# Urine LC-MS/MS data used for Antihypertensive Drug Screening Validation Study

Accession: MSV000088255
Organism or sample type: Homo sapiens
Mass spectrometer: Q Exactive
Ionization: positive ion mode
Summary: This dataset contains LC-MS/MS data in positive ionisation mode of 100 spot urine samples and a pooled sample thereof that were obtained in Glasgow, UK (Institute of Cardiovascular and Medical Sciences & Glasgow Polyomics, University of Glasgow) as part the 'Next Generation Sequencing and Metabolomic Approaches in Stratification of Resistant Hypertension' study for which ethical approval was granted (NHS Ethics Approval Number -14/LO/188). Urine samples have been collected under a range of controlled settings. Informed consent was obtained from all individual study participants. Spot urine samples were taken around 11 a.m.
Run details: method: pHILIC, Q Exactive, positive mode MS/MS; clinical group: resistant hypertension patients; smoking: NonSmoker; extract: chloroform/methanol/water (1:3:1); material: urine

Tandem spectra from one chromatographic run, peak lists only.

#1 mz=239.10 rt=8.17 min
64.9274 Th / 23
74.0747 Th / 4
77.8713 Th / 5
77.9306 Th / 4
82.0646 Th / 6
88.0511 Th / 4
123.1040 Th / 6
151.0836 Th / 12
191.8788 Th / 38
193.1320 Th / 38
212.1282 Th / 6
239.0992 Th / 100

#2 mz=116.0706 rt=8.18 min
55.0180 Th / 37
55.0544 Th / 10
56.0498 Th / 1
57.0337 Th / 2
58.0652 Th / 22
68.0497 Th / 2
69.0335 Th / 6
70.0651 Th / 29
72.0445 Th / 2
72.0806 Th / 20
73.0840 Th / 5
98.0602 Th / 57
98.0961 Th / 2
116.0711 Th / 100

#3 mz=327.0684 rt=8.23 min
98.9840 Th / 4
151.0360 Th / 100
199.0218 Th / 12
280.8108 Th / 4
327.0705 Th / 21

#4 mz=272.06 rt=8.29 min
70.0650 Th / 4
80.0491 Th / 7
84.0445 Th / 7
85.0286 Th / 7
88.0393 Th / 4
96.0443 Th / 46
97.0476 Th / 6
108.0442 Th / 15
109.0527 Th / 19
110.0600 Th / 26
112.0218 Th / 10
116.0699 Th / 3
121.0103 Th / 26
133.0524 Th / 8
140.0162 Th / 100
141.0204 Th / 17
142.0320 Th / 4
149.0057 Th / 25
162.0217 Th / 15
163.0261 Th / 11
166.0322 Th / 70
167.0170 Th / 3
167.0354 Th / 8
182.0270 Th / 4
194.0266 Th / 3
208.0412 Th / 81
226.0529 Th / 10
227.1010 Th / 9

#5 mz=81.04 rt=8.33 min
53.9978 Th / 31
54.0343 Th / 100
64.0920 Th / 2

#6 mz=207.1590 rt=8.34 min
55.0547 Th / 17
55.0625 Th / 3
57.0701 Th / 33
73.0650 Th / 5
75.9132 Th / 3
83.0600 Th / 7
83.0852 Th / 4
89.0595 Th / 100
101.0965 Th / 17
107.0605 Th / 5
107.0699 Th / 7
124.0868 Th / 17
133.0859 Th / 19
151.0960 Th / 15
165.1131 Th / 22
166.0995 Th / 4

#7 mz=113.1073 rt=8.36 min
53.0389 Th / 3
56.0498 Th / 3
58.0652 Th / 11
68.0497 Th / 3
70.0650 Th / 100
72.0805 Th / 6
79.0539 Th / 3
81.0572 Th / 3
94.0650 Th / 2
95.0600 Th / 25
96.0577 Th / 3
96.0639 Th / 18
96.0809 Th / 47
113.1069 Th / 32

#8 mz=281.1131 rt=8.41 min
53.0389 Th / 6
56.0498 Th / 10
75.9019 Th / 3
79.0545 Th / 3
83.0600 Th / 9
84.0445 Th / 99
84.0803 Th / 2
95.0487 Th / 3
107.0489 Th / 75
129.0655 Th / 9
130.0502 Th / 100
147.0769 Th / 12
147.1294 Th / 2
152.0711 Th / 15
195.1516 Th / 2
262.3098 Th / 2

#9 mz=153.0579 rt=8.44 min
53.0023 Th / 7
61.0284 Th / 3
65.0059 Th / 8
71.0493 Th / 100
89.0596 Th / 3
92.0497 Th / 2
110.0608 Th / 3
111.0631 Th / 2
112.0510 Th / 16
117.0366 Th / 4
126.0541 Th / 3
135.0470 Th / 31
153.0560 Th / 6

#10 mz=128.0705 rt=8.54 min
57.0447 Th / 3
69.0335 Th / 4
82.0654 Th / 14
86.0597 Th / 100
128.0713 Th / 3

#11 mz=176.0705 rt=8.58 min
53.0389 Th / 2
55.0547 Th / 3
70.0651 Th / 5
71.0492 Th / 5
88.0753 Th / 3
103.0545 Th / 15
112.1118 Th / 5
130.0655 Th / 100
130.1231 Th / 14
158.0814 Th / 2
176.0696 Th / 6

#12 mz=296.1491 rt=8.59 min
57.0337 Th / 4
60.0812 Th / 9
84.0810 Th / 2
85.0287 Th / 100
91.0544 Th / 3
107.0489 Th / 34
117.0702 Th / 13
144.1013 Th / 3
145.1009 Th / 6
173.0965 Th / 14
191.1065 Th / 7
237.0749 Th / 9
261.1131 Th / 4
296.1492 Th / 44

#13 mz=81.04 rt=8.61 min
53.9978 Th / 33
54.0343 Th / 100

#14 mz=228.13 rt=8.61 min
86.0710 Th / 4
114.0667 Th / 100
115.0624 Th / 13
115.0695 Th / 79
166.0974 Th / 2
210.1119 Th / 4

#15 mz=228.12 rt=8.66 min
86.0711 Th / 4
114.0658 Th / 100
115.0625 Th / 12
115.0695 Th / 76

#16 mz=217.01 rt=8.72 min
62.9294 Th / 43
70.0650 Th / 3
71.0606 Th / 3
72.0805 Th / 5
112.0510 Th / 3
122.9617 Th / 13
123.9818 Th / 9
130.0657 Th / 4
136.9773 Th / 3
151.9771 Th / 2
175.9870 Th / 5
193.9981 Th / 100
217.0137 Th / 18

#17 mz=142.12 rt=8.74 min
68.0497 Th / 4
69.0531 Th / 5
82.0287 Th / 5
95.0601 Th / 24
96.0577 Th / 14
96.0638 Th / 100
97.0712 Th / 3
142.1236 Th / 4

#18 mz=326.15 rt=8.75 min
69.0449 Th / 2
84.0444 Th / 3
107.0489 Th / 2
114.0657 Th / 5
124.0500 Th / 16
130.0502 Th / 2
142.0609 Th / 4
149.0454 Th / 3
167.0558 Th / 14
194.1032 Th / 100
212.0960 Th / 3
213.0985 Th / 7

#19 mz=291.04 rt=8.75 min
64.9274 Th / 45
71.0606 Th / 2
112.0499 Th / 6
123.9649 Th / 2
124.9592 Th / 17
125.9803 Th / 8
138.9756 Th / 2
153.9743 Th / 2
177.9866 Th / 5
195.9969 Th / 100
219.0139 Th / 10
291.0436 Th / 53

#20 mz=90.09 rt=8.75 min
57.0574 Th / 2
70.0649 Th / 12
72.0811 Th / 100
90.0913 Th / 51

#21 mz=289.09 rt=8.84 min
62.9294 Th / 49
67.0545 Th / 4
71.0607 Th / 3
109.9667 Th / 3
112.0510 Th / 6
113.0591 Th / 23
114.0656 Th / 3
121.9655 Th / 2
122.9616 Th / 18
123.9819 Th / 10
136.9773 Th / 2
151.9766 Th / 4
166.0043 Th / 4
175.9871 Th / 6
193.9983 Th / 100
217.0135 Th / 12

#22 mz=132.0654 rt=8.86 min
55.0183 Th / 21
58.0655 Th / 4
60.0448 Th / 12
63.8973 Th / 2
68.0997 Th / 2
72.0445 Th / 100
73.0283 Th / 4
84.0810 Th / 4
86.0596 Th / 5
86.0968 Th / 3
90.0547 Th / 52
96.0809 Th / 3
103.9152 Th / 3
114.0551 Th / 64
114.0909 Th / 40

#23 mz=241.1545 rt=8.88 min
58.0653 Th / 29
70.0651 Th / 6
84.0804 Th / 13
98.0961 Th / 2
128.1068 Th / 3
144.1029 Th / 1
168.1010 Th / 1
196.0956 Th / 4
241.1533 Th / 100

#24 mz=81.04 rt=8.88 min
53.9978 Th / 34
54.0343 Th / 100
64.9919 Th / 2

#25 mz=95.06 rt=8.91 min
53.9979 Th / 100
54.0344 Th / 67
60.4765 Th / 2
61.8151 Th / 2
63.1877 Th / 2
69.2954 Th / 2
81.3605 Th / 2
95.0601 Th / 24

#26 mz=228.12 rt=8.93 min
114.0657 Th / 100
115.0624 Th / 5
115.0694 Th / 27

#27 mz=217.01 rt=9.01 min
62.9290 Th / 42
71.0600 Th / 2
72.0804 Th / 2
109.9660 Th / 3
112.0499 Th / 4
122.9616 Th / 14
123.9819 Th / 7
151.9770 Th / 3
175.9870 Th / 5
193.9982 Th / 100
217.0139 Th / 16

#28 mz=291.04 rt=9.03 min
64.9276 Th / 52
71.0600 Th / 3
111.9644 Th / 2
112.0502 Th / 6
124.9593 Th / 18
125.9804 Th / 9
153.9743 Th / 4
168.0019 Th / 4
177.9866 Th / 4
195.9974 Th / 100
219.0135 Th / 14
291.0439 Th / 61

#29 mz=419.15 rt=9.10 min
57.9256 Th / 3
71.1026 Th / 4
108.0441 Th / 59
109.0525 Th / 33
114.0669 Th / 7
123.0923 Th / 4
141.0242 Th / 5
156.0480 Th / 34
182.8873 Th / 5
198.0584 Th / 100
202.1421 Th / 4
204.8152 Th / 4
208.7522 Th / 4
220.7547 Th / 4

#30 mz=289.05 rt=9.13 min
62.9291 Th / 42
71.0606 Th / 2
112.0510 Th / 5
113.0590 Th / 7
114.0659 Th / 22
122.9615 Th / 17
123.9818 Th / 8
151.9770 Th / 2
166.0041 Th / 2
175.9879 Th / 4
193.9984 Th / 100
217.0139 Th / 11
289.0480 Th / 56

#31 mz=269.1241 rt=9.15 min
55.0180 Th / 4
56.0499 Th / 4
72.0446 Th / 13
82.0526 Th / 2
83.0601 Th / 17
93.0445 Th / 13
95.0600 Th / 5
110.0718 Th / 100
114.0554 Th / 8
156.0759 Th / 48
210.0888 Th / 2
223.1191 Th / 8
269.1234 Th / 14

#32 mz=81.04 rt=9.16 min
53.9978 Th / 33
54.0343 Th / 100
67.9534 Th / 2

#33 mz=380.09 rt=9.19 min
114.0657 Th / 12
204.0635 Th / 100
380.0948 Th / 17

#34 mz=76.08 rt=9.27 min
58.0655 Th / 100
59.0730 Th / 60

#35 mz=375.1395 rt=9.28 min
80.0491 Th / 19
85.0285 Th / 3
108.0442 Th / 90
140.0712 Th / 7
182.0806 Th / 100

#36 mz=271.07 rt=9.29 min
68.0491 Th / 2
96.0444 Th / 34
112.0218 Th / 9
121.0104 Th / 4
139.0501 Th / 4
140.0162 Th / 100
149.0059 Th / 5
166.0323 Th / 11
182.0268 Th / 34
208.0418 Th / 18
225.0701 Th / 4
271.0738 Th / 3

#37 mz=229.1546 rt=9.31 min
58.0652 Th / 11
60.0811 Th / 6
68.0494 Th / 3
70.0651 Th / 61
96.0810 Th / 7
114.0555 Th / 3
114.0911 Th / 3
124.0749 Th / 2
142.0866 Th / 29
229.1533 Th / 100

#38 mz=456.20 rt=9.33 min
70.0651 Th / 14
115.0541 Th / 10
153.0704 Th / 6
178.0767 Th / 3
189.0709 Th / 7
190.0785 Th / 5
191.0841 Th / 18
202.0762 Th / 8
203.0860 Th / 12
204.0943 Th / 5
205.1019 Th / 9
215.0860 Th / 100
216.0919 Th / 34
228.0941 Th / 4
229.1006 Th / 8
231.1163 Th / 25
262.1603 Th / 96
280.1693 Th / 9

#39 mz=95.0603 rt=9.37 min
53.9978 Th / 100
54.0343 Th / 54
67.0294 Th / 2
68.0497 Th / 12
95.0600 Th / 65

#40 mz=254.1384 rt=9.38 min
69.9738 Th / 6
91.0543 Th / 26
96.1247 Th / 6
107.0488 Th / 35
111.1142 Th / 6
115.0542 Th / 8
117.0702 Th / 100
129.0696 Th / 6
130.9665 Th / 6
145.1011 Th / 59
163.0754 Th / 35
173.0966 Th / 11
191.1068 Th / 76
219.1022 Th / 59
254.1404 Th / 8

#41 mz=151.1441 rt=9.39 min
58.0656 Th / 31
59.0731 Th / 27
64.9274 Th / 2
76.0754 Th / 100
127.9958 Th / 6

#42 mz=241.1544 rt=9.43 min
58.0653 Th / 36
70.0651 Th / 6
84.0804 Th / 15
98.0961 Th / 3
125.1077 Th / 1
128.1071 Th / 3
144.1030 Th / 1
168.1011 Th / 1
171.1115 Th / 2
196.0962 Th / 6
241.1534 Th / 100

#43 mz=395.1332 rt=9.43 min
85.0287 Th / 5
91.0544 Th / 16
95.0127 Th / 7
105.0703 Th / 4
115.0542 Th / 12
117.0702 Th / 91
118.0775 Th / 8
129.0697 Th / 3
130.0784 Th / 3
141.0182 Th / 7
145.1007 Th / 48
173.0962 Th / 11
191.1066 Th / 100
219.1028 Th / 5

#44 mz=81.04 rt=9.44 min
53.9978 Th / 33
54.0344 Th / 100

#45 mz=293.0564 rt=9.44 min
188.9034 Th / 2
204.0090 Th / 34
248.0352 Th / 100
293.0556 Th / 48

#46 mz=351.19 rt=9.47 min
70.0651 Th / 100
97.0758 Th / 8
114.0658 Th / 16
115.0871 Th / 92

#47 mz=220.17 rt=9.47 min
58.0656 Th / 11
59.0688 Th / 4
71.0606 Th / 2
76.0760 Th / 3
84.0443 Th / 4
84.0810 Th / 5
85.0480 Th / 2
85.0842 Th / 5
130.0503 Th / 2
131.0534 Th / 2
144.1028 Th / 44
145.1057 Th / 100
187.8833 Th / 4
196.8827 Th / 2

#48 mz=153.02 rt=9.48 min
62.9901 Th / 100
65.0054 Th / 45
71.0129 Th / 5
76.0760 Th / 3
89.0229 Th / 52
107.0162 Th / 92
111.0631 Th / 3
119.9493 Th / 3
135.0113 Th / 6
153.0220 Th / 5

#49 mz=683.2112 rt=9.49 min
96.0443 Th / 29
112.0216 Th / 5
140.0161 Th / 100
149.0057 Th / 4
166.0321 Th / 13
182.0266 Th / 29
208.0416 Th / 12
225.0701 Th / 10
254.0484 Th / 8
271.0736 Th / 33

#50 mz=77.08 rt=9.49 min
59.0625 Th / 14
59.0689 Th / 100
60.0767 Th / 72
77.0789 Th / 33

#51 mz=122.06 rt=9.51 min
53.0023 Th / 5
58.0657 Th / 100
61.0110 Th / 15
62.9900 Th / 2
79.0212 Th / 12
122.0639 Th / 8
